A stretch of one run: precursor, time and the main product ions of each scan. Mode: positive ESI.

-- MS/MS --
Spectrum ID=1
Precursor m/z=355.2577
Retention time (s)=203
m/z (Th)  int
59.0665  10
84.0808  17
102.0940  16
149.0194  11
199.0722  10
212.1331  7
212.1759  10
229.0457  10
235.0521  21
254.1509  15
254.1689  28
295.0670  20
295.0863  8
295.1864  24
295.6841  24
313.1856  8
324.3251  95
325.3189  12
337.3172  17
338.3294  13
338.3367  19
355.2591  999

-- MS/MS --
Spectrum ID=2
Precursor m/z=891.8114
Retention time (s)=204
m/z (Th)  int
59.0623  30
184.0732  14
185.0792  7
501.3520  49
501.3706  23
502.3423  14
577.5166  7
578.5237  11
591.5178  33
592.5194  11
592.5409  15
604.5370  20
604.5748  10
614.1803  11
618.5361  18
831.5128  12
855.5468  11
873.5370  9
874.4932  13
874.6038  13
888.9394  7
891.8110  999

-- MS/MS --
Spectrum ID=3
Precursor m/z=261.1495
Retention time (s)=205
m/z (Th)  int
54.9872  59
59.0644  77
88.1150  56
98.9748  999
99.9789  236
131.0824  160
140.0028  338
140.0133  47
141.0060  118
141.0377  95
158.9978  151
159.0314  294
160.0020  139
160.0344  50
183.1006  81
200.0558  113
201.0650  367
219.0866  118
220.0491  30
226.1849  60

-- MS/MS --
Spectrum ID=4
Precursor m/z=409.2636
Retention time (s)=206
m/z (Th)  int
71.0871  42
113.1328  36
121.0279  33
136.0452  32
149.0222  943
150.0265  454
167.0339  175
168.0373  102
262.1477  38
279.1665  52
280.1663  177
349.2413  756
350.2465  51
391.0373  24
391.3084  52
391.3546  38
392.2891  999
392.3456  28

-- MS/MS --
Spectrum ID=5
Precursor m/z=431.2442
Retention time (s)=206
m/z (Th)  int
59.0640  17
88.1077  9
147.0611  30
211.0051  7
219.0787  22
265.1544  25
348.1696  28
349.2440  145
370.9515  19
371.2276  29
389.2517  20
413.3282  31
414.3489  51
431.2432  999

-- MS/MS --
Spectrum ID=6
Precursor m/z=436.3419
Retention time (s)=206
m/z (Th)  int
59.0635  76
127.0864  28
133.0824  57
149.0210  191
217.0562  164
235.0495  76
261.0408  256
279.1574  82
303.2716  86
335.2593  45
353.2139  93
377.1259  320
377.1493  24
383.3142  72
391.2905  329
395.2996  74
401.1877  49
401.3290  136
401.3415  74
419.3280  215
419.3715  404
436.3372  999

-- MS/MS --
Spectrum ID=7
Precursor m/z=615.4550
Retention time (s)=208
m/z (Th)  int
89.0597  34
124.0830  9
133.0851  49
169.1921  9
177.1111  29
199.1236  11
221.1369  17
239.1494  14
243.1526  12
283.1665  9
309.1943  12
337.1213  9
341.3360  19
357.0761  12
555.3318  11
556.1722  41
557.1522  8
557.1733  19
606.9406  158
607.4456  73
608.3727  18
615.4556  999

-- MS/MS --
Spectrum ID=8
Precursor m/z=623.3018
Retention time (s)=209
m/z (Th)  int
59.0626  70
143.1542  6
184.0727  18
185.0748  7
328.0854  11
345.2722  9
503.3618  8
563.0803  13
563.1103  6
563.1984  17
563.2527  9
563.2852  9
563.3625  6
563.3784  14
605.4832  12
621.3101  9
623.3052  999

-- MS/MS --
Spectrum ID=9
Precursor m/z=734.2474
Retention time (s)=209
m/z (Th)  int
184.0715  43
616.1761  999
638.1688  61
674.2247  255
674.2640  25

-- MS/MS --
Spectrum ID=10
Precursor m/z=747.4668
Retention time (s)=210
m/z (Th)  int
163.1106  36
177.0924  47
276.1033  100
294.1025  63
357.1470  28
382.1389  46
400.1420  33
400.1654  39
438.2030  120
456.1979  42
506.1895  371
544.2275  29
544.2524  29
562.2411  184
562.2621  199
600.2882  107
606.4508  36
618.3134  869
629.1420  25
674.3823  376
730.4500  168
747.4757  999

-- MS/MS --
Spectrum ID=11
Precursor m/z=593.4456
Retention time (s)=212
m/z (Th)  int
89.0600  29
133.0854  49
177.1124  34
221.1387  17
265.1644  21
297.3254  8
309.1904  10
341.3454  16
355.7991  10
385.3705  12
400.3224  8
413.2580  8
450.2727  9
458.7924  12
533.2388  8
533.3497  12
575.3710  9
576.3538  20
576.3980  10
584.9269  169
585.4338  73
593.4412  999

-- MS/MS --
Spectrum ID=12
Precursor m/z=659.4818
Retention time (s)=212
m/z (Th)  int
89.0603  21
133.0870  28
177.1135  25
265.1652  16
269.1472  17
301.1392  58
309.1926  14
349.2422  16
381.2910  11
397.2508  19
413.2628  18
468.3765  41
599.2754  13
618.1749  44
624.4493  37
639.1701  16
642.4454  21
650.9628  46
650.9877  47
651.4643  20
651.4940  16
659.4833  999

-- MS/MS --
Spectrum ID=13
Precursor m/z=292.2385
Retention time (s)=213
m/z (Th)  int
107.0705  112
108.0412  94
118.0884  117
125.0651  60
144.0016  86
149.0679  66
150.0945  154
166.0937  186
167.1122  326
167.1576  70
175.1166  298
191.1126  100
208.1376  52
208.1539  104
209.0978  52
209.1611  999
209.1847  101
250.1843  142
250.1968  313
257.1695  87
274.2186  268
275.2639  299

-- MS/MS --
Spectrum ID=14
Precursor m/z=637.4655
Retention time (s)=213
m/z (Th)  int
89.0596  31
133.0838  34
175.1160  13
177.1126  32
221.1384  14
253.2866  9
265.1644  8
353.1909  18
397.2445  11
502.8226  9
525.1778  30
577.2435  35
577.3688  8
581.2336  34
581.2549  68
602.4355  16
628.9567  109
629.4468  52
629.4734  41
635.4053  23
635.4313  8
637.4678  999

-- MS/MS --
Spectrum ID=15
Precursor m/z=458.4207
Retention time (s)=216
m/z (Th)  int
59.0631  64
88.1127  963
153.0188  190
155.0305  65
286.1696  59
315.1783  127
316.2329  62
323.2169  145
324.2253  264
338.2419  81
375.2075  67
397.2923  69
398.2562  124
398.2954  401
423.3120  90
423.3631  316
423.3897  71
441.2838  73
441.3190  388
441.3510  121
441.3703  121
458.4213  999

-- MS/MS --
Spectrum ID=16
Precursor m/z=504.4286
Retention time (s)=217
m/z (Th)  int
59.0655  31
149.0245  40
164.0813  23
165.0901  50
313.2809  23
391.2821  39
428.3665  999
446.3770  549
461.2611  23
469.3321  20
469.3547  33
469.4006  30
504.4250  652

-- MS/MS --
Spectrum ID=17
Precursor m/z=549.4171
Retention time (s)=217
m/z (Th)  int
89.0603  50
133.0851  85
177.1129  49
204.9793  30
221.1373  25
265.1714  22
273.1188  18
317.1078  124
341.3331  25
353.2213  20
355.7894  12
377.1334  17
385.3540  20
386.3533  13
406.2495  37
414.7586  30
489.2544  280
532.2802  108
532.3968  18
540.9017  282
541.4000  118
549.4171  999

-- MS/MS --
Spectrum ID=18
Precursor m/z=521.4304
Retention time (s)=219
m/z (Th)  int
59.0633  184
130.0965  29
130.1620  13
165.0908  30
184.0711  11
427.3451  81
427.3691  24
445.3573  25
445.3725  98
463.3616  68
503.4365  18
503.7231  26
504.3014  35
521.4296  999

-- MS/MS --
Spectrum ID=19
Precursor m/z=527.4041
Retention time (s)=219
m/z (Th)  int
59.0640  11
85.1009  12
89.0608  45
133.0856  71
177.1098  45
199.1271  20
221.1364  22
243.1526  23
253.2853  14
265.1658  13
309.1921  13
341.3405  14
384.2328  37
392.7502  32
503.3097  14
510.3287  12
510.3708  35
510.3918  11
518.8884  355
519.3860  44
519.4124  18
527.4019  999

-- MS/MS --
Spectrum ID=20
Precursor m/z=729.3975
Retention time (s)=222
m/z (Th)  int
59.0623  27
184.0747  8
338.3318  5
339.1488  22
369.3569  8
392.2712  6
413.2599  20
588.4406  11
605.0154  14
616.1671  48
616.2082  18
669.3193  8
670.4280  19
712.3766  16
729.3977  999

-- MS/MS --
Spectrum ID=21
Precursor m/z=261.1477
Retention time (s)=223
m/z (Th)  int
71.9544  56
98.9755  999
99.9779  287
125.0234  53
127.0468  42
140.0004  148
141.0018  128
141.0412  104
158.9982  247
159.0321  221
159.9988  178
160.0115  36
160.0329  186
200.0546  66
200.9709  40
201.0315  164
201.0640  53
201.0954  124
201.1120  53
219.0687  42
226.1228  94
244.1334  59

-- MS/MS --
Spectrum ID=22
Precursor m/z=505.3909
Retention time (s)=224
m/z (Th)  int
59.0616  37
89.0604  59
133.0849  72
165.0913  16
177.1108  55
199.1296  21
221.1377  31
341.3398  26
362.2209  64
370.7355  31
385.3678  21
397.2456  16
429.3689  43
446.3771  33
447.3423  16
447.3791  178
459.2781  15
470.3487  16
496.8768  384
497.3822  94
503.3065  42
505.3881  999

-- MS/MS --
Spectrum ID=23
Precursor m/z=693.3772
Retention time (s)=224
m/z (Th)  int
59.0630  32
301.1365  39
302.1415  41
303.1459  22
413.2644  71
414.2678  121
415.2711  109
578.5199  45
633.1736  46
633.3032  5
635.3325  12
675.2520  6
693.3813  999

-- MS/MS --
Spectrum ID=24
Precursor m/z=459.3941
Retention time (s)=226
m/z (Th)  int
59.0627  181
69.0473  19
88.1125  74
89.0617  15
175.1185  30
291.1218  16
293.2399  34
301.1402  306
376.1995  24
376.3193  18
399.1701  15
399.2859  20
399.3099  69
399.3422  17
401.3409  100
403.2269  22
424.3192  60
442.1999  16
442.3196  69
442.3386  35
442.3702  48
459.3931  999

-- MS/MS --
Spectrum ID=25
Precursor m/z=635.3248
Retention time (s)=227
m/z (Th)  int
163.1132  26
219.1801  29
223.0492  23
279.1129  18
305.0429  29
361.0992  21
467.1313  71
500.1664  18
523.2007  158
558.1667  53
573.1675  27
573.1901  40
575.3149  20
575.3387  20
575.3740  40
579.2618  174
600.4214  30
617.1682  24
617.4119  21
618.1812  90
618.4176  31
635.3280  999

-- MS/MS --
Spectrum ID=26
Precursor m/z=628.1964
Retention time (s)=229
m/z (Th)  int
73.0484  20
207.0314  62
223.0635  235
241.0737  37
267.0005  199
281.0518  196
297.0827  65
341.0191  170
355.0704  916
371.1020  999
429.0898  138
445.1212  283
593.1558  70
611.1774  66
628.1942  862

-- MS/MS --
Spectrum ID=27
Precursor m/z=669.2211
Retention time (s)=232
m/z (Th)  int
59.0628  120
175.1198  19
279.0939  24
413.2620  16
609.3958  6
616.1788  33
634.4688  5
652.3408  9
652.3650  33
652.4870  7
669.2220  999

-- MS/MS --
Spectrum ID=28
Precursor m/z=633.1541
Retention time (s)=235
m/z (Th)  int
344.0156  7
357.0669  9
358.0694  16
359.0643  7
372.1034  7
373.1080  7
374.0996  21
375.0963  9
376.1000  17
448.1168  8
498.1467  31
525.1758  6
555.1399  10
556.1574  12
557.1635  7
560.1474  9
571.1824  35
598.4633  10
615.1713  16
616.1761  110
616.4899  23
633.1494  999

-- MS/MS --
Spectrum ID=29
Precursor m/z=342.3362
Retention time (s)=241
m/z (Th)  int
57.0727  28
135.1170  21
139.1110  22
149.1308  22
153.1280  21
157.1198  21
181.1596  22
185.1516  33
199.1703  31
213.1834  25
219.2078  21
227.2001  37
241.2130  28
255.2351  23
289.2915  39
300.1877  21
301.1385  999
307.2981  75
325.3099  510
342.3396  205

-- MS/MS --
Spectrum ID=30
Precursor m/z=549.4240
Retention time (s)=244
m/z (Th)  int
59.0629  34
71.0631  63
119.0860  16
160.9938  28
204.9788  69
273.1167  45
317.1038  318
317.1273  112
335.1150  48
377.1244  25
409.1685  26
419.3519  26
448.3552  27
489.2507  792
489.2951  56
507.2583  24
518.2989  29
531.3958  51
532.2668  87
532.2916  61
549.4185  999

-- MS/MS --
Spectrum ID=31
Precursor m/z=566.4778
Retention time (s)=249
m/z (Th)  int
88.1131  243
147.1159  11
161.1333  14
287.2769  10
369.3532  444
479.3718  46
531.3900  10
548.3627  11
566.4760  999

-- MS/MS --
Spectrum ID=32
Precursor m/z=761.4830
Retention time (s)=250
m/z (Th)  int
179.1069  24
184.0744  93
203.1451  21
219.1746  540
301.1449  18
309.2409  13
311.2604  15
338.2755  15
429.3805  11
614.1739  11
688.3829  29
743.5294  29
743.5591  17
744.4512  61
744.4893  31
761.4873  999

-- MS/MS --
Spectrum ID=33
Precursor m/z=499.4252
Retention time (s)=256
m/z (Th)  int
59.0635  150
88.1163  14
101.1083  12
301.1469  13
333.3086  7
345.9506  10
357.2869  14
357.3056  7
373.9658  46
413.2495  25
413.2715  44
416.3632  23
416.3890  25
433.2428  35
437.1470  8
439.0480  12
439.2920  15
439.3157  27
463.2657  12
464.3776  36
499.4301  999

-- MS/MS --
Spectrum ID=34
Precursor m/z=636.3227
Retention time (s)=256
m/z (Th)  int
563.2301  21
589.2839  92
619.2927  999
636.3221  121

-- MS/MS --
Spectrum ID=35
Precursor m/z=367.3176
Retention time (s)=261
m/z (Th)  int
88.1127  987
89.1159  325
224.1143  34
280.0958  26
322.3120  118
367.3216  999

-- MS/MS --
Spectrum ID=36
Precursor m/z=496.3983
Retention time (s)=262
m/z (Th)  int
104.1067  106
167.0698  99
179.1039  196
184.0738  327
261.1842  77
265.1752  64
289.2126  67
293.2099  63
307.2308  136
321.2466  97
373.3107  76
377.2728  140
391.3179  178
413.2693  74
414.2712  529
419.3560  503
436.3122  197
437.3562  126
461.3639  872
478.3299  146
479.3753  999
496.4055  750

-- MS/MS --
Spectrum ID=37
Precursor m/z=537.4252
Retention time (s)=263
m/z (Th)  int
59.0623  136
223.0640  15
281.0481  28
327.9556  7
477.2549  7
479.3641  7
479.3961  11
519.4167  6
521.1292  19
535.7074  6
537.4269  999

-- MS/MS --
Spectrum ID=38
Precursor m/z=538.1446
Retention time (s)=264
m/z (Th)  int
59.0625  118
142.0267  94
207.0311  399
223.0638  872
281.0512  999
297.0854  117
299.0618  197
326.9749  28
397.3488  22
397.3773  122
415.0451  45
431.0623  67
462.3702  32
479.3765  38
480.2603  93
503.1000  89
503.4078  27
503.4529  22
520.3925  24
520.4421  36
521.1180  434
538.1465  541

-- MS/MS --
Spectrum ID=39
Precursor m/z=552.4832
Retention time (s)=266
m/z (Th)  int
59.0684  13
71.0881  15
89.0626  20
133.0861  55
162.0577  15
177.1082  19
184.0766  16
205.0814  12
283.1772  96
341.3343  11
385.2743  23
385.2902  17
476.2223  32
476.2459  28
479.3737  19
494.2415  48
534.4081  13
535.4154  40
535.4595  515
550.7190  34
552.4832  999

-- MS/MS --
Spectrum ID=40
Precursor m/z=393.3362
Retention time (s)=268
m/z (Th)  int
57.0724  30
71.0872  41
93.0696  50
109.1009  20
113.1333  20
114.1357  20
121.0300  20
137.0960  217
149.0227  999
150.0258  876
151.0281  537
167.0327  118
168.0374  121
169.0378  87
262.1520  24
263.1529  29
280.1635  71
281.1650  124

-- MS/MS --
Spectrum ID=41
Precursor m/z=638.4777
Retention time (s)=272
m/z (Th)  int
301.1401  388
360.3242  29
377.0918  30
621.3086  999
638.4704  112

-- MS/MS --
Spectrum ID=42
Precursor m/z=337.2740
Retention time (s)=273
m/z (Th)  int
59.0626  999
109.1022  21
279.0977  42
320.2796  26
337.2721  498

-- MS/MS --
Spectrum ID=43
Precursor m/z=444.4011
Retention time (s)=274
m/z (Th)  int
88.1158  9
101.0551  21
125.1039  24
129.0549  48
139.1103  14
156.1345  12
157.0881  9
171.0627  31
174.1476  72
175.1479  12
185.1154  29
267.2633  48
311.2937  78
311.3161  40
323.2455  13
382.3154  14
401.2367  19
403.2820  14
409.3649  140
426.3753  53
427.3799  265
444.4005  999

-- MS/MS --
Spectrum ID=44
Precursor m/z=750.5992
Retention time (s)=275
m/z (Th)  int
129.1012  24
130.0969  59
184.0721  131
360.3247  57
413.2654  999
617.1690  30
748.1005  33
750.5889  372

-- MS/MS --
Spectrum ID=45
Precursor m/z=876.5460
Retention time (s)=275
m/z (Th)  int
265.2499  20
575.5025  29
576.5069  38
577.5177  999
578.5201  25
579.5259  42
602.5265  23
603.5315  685
605.5469  27
859.7560  26
859.8016  22
876.5588  192

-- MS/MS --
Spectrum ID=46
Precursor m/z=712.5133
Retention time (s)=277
m/z (Th)  int
59.0607  6
88.1137  106
89.1153  9
279.1532  7
411.2329  18
521.4063  8
521.4276  9
597.4860  6
621.3021  15
621.3212  19
652.0975  8
659.4508  6
677.4987  47
677.5396  6
694.3619  9
695.3835  11
695.4490  9
695.5101  11
695.5455  7
696.2529  7
710.2210  7
712.5084  999

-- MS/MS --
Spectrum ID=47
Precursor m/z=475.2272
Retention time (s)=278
m/z (Th)  int
147.0216  62
148.1201  25
165.0313  21
230.0064  33
279.1110  29
305.0335  26
306.0312  23
335.1694  21
361.0963  45
362.0961  55
363.1019  64
363.1857  45
417.1580  71
418.1638  269
419.1646  999
419.2568  26
475.2267  670

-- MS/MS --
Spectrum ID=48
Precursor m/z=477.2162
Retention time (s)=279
m/z (Th)  int
159.0806  24
213.1653  29
215.1434  76
223.0506  126
241.0648  20
243.1749  28
271.2057  164
279.1148  225
305.0331  106
335.1779  481
361.0946  378
417.1596  999
477.2198  83

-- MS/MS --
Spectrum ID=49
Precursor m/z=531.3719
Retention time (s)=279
m/z (Th)  int
59.0631  80
119.0875  36
230.1465  14
496.3931  42
513.3624  21
531.3753  999

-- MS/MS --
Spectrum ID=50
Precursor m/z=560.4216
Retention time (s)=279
m/z (Th)  int
88.1134  204
477.2899  38
500.3080  13
525.4176  59
525.4456  40
543.4167  13
560.4269  999

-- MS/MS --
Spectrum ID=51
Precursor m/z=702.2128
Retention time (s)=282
m/z (Th)  int
207.0314  27
221.0818  13
223.0629  118
267.0002  98
281.0510  135
297.0810  78
315.0966  25
341.0161  222
355.0693  509
369.2329  15
371.1001  504
415.0370  15
429.0872  349
445.1177  341
503.1114  18
519.1371  29
643.2927  109
644.2885  310
651.1490  17
667.1695  119
685.2004  15
702.2111  999

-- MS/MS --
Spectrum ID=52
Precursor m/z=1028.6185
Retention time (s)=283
m/z (Th)  int
407.3536  30
408.3539  29
509.1832  54
565.2419  105
621.3091  999
638.3353  309
1028.6078  134

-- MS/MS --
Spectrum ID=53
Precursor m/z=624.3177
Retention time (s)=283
m/z (Th)  int
223.0516  19
224.0549  18
225.0588  14
271.2056  8
272.2098  16
273.2111  11
279.1160  11
280.1182  19
281.1189  14
336.1788  16
337.1850  19
338.1868  12
435.1591  9
454.1246  9
455.1273  30
456.1323  36
510.1880  24
511.1932  112
512.1965  159
567.2518  46
568.2549  166
624.3202  999

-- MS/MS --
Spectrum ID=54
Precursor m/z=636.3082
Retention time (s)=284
m/z (Th)  int
215.1397  122
219.1768  70
339.2906  154
345.1646  66
453.1070  25
509.1842  313
521.4456  27
559.1366  56
565.2445  359
574.1578  57
574.1814  114
601.4624  419
601.4828  107
601.5182  146
619.2877  919
619.4086  207
619.4441  89
619.4704  267
619.5333  356
621.2921  504
621.3201  999
636.3162  210

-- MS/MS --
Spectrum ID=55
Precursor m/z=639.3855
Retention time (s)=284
m/z (Th)  int
215.1429  24
223.0517  54
224.0549  35
271.2058  48
272.2094  60
279.1148  65
280.1182  58
335.1778  79
336.1812  98
397.0605  21
398.0648  22
453.1226  76
454.1269  102
509.1850  168
510.1883  256
565.2481  103
566.2502  363
620.3356  23
621.3116  61
622.3126  999
623.9476  41

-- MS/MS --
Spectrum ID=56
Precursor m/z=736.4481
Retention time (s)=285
m/z (Th)  int
74.0981  8
115.0859  9
116.0306  6
116.0802  24
116.1058  20
116.1434  243
184.0721  29
429.3690  21
429.3924  7
547.4708  249
595.4761  19
621.3148  71
622.2769  11
622.3184  27
622.3475  9
623.3143  78
701.6211  9
718.5345  7
719.4542  11
719.5197  40
734.0840  6
736.4440  999

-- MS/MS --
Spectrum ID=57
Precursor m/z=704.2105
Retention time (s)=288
m/z (Th)  int
223.0655  58
266.9996  38
281.0508  47
283.0510  40
341.0197  76
343.0173  68
355.0720  142
356.0756  85
357.0695  176
371.1013  131
372.1020  87
373.1002  198
429.0835  46
430.0924  54
431.0875  156
445.1195  72
446.1231  68
447.1193  191
643.2905  118
644.2977  999
669.1802  112
704.2131  984

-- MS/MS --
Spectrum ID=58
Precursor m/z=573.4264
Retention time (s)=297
m/z (Th)  int
149.0752  66
261.1292  35
295.2972  24
366.3382  210
443.3676  999
555.4220  506
573.4327  389

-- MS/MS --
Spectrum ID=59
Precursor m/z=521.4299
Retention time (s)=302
m/z (Th)  int
59.0625  115
88.1136  71
89.1134  12
102.1287  29
130.1004  16
175.1079  14
370.3154  7
373.3121  62
378.1789  7
399.3773  21
417.1747  7
445.3723  52
503.4058  32
503.4628  16
504.2987  28
521.4268  999

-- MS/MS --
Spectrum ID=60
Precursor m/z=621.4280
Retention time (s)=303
m/z (Th)  int
215.1396  6
223.0523  26
271.2051  15
279.1140  24
335.1744  19
397.0648  14
433.1521  9
453.1238  35
491.3726  6
501.3198  7
509.1849  135
519.3520  5
561.3611  13
565.2504  112
603.4133  10
619.4258  6
621.4288  999

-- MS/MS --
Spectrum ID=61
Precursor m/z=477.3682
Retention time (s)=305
m/z (Th)  int
59.0628  472
137.0561  30
147.1154  31
149.0322  63
187.1165  27
213.1609  104
215.1261  76
223.0551  103
271.2082  135
279.1161  301
305.0311  131
307.3096  45
335.1799  517
343.0843  48
361.0923  301
391.2750  57
417.1616  999
417.1988  40
417.3293  66
419.3465  126
435.3551  54
459.3233  42

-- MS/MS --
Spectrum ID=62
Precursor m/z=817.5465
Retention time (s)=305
m/z (Th)  int
163.1142  40
184.0734  16
219.1762  73
340.2975  22
361.2712  14
362.2824  12
364.1992  12
470.2278  25
526.3004  12
576.2697  122
614.3241  15
632.3328  186
641.5109  17
688.3989  486
744.4631  137
759.5704  26
799.5739  15
800.5317  57
817.5551  999

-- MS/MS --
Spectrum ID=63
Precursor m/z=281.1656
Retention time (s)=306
m/z (Th)  int
121.0285  40
122.0308  33
123.0349  38
149.0229  579
150.0261  614
151.0287  999
205.0832  36
206.0907  70
207.0911  170
281.1683  237

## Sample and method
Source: Mus musculus
This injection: material: liver; method: QTOF positive mode; genotype: wild type; medium: high fat diet for 10 weeks
Project: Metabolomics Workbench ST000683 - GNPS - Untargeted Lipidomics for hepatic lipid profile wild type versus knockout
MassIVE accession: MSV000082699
